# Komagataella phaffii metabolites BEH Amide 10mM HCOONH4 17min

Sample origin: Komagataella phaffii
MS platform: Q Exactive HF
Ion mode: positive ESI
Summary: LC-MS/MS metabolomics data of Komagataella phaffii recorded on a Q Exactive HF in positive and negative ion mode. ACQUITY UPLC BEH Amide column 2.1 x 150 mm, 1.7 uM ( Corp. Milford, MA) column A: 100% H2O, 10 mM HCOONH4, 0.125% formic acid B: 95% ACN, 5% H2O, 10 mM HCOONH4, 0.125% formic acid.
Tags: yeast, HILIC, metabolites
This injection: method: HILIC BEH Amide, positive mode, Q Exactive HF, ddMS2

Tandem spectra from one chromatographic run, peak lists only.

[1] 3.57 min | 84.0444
strong (>30%): 84.0444
medium (5-30%): 56.0498

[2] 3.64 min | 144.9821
strong (>30%): 121.9661
medium (5-30%): 62.9292 100.0756 103.9553
weak (<5%): 128.0877 144.9817

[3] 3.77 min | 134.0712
strong (>30%): 134.0712
medium (5-30%): 121.0103 84.6591 105.7926 52.7420 66.3932
weak (<5%): 128.4371 76.3774 108.1866 71.6752

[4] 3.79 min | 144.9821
strong (>30%): 121.9662
medium (5-30%): 62.9292
weak (<5%): 100.0756 144.9824 103.9556

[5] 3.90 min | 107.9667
strong (>30%): 80.0494 81.0447
medium (5-30%): 77.8764

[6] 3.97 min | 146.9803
strong (>30%): 123.9645
medium (5-30%): 64.9273

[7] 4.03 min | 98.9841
strong (>30%): 98.9842
weak (<5%): 82.0522 85.8992 82.0797 50.0225

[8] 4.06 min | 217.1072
strong (>30%): 217.1053 155.0703 173.0809 111.0441
medium (5-30%): 129.0547 199.0968 101.0599 89.0596 83.0491 86.8733 77.0874 63.0436

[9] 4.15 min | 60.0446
strong (>30%): 60.0446
medium (5-30%): 60.0810

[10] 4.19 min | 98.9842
strong (>30%): 98.9842
medium (5-30%): 99.0553 99.0917 99.0665 99.0442

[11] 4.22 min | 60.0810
strong (>30%): 60.0446
medium (5-30%): 60.0810 60.0639

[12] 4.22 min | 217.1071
strong (>30%): 217.1055 155.0703 173.0810 111.0440
medium (5-30%): 101.0597 129.0545 89.0595 83.0491
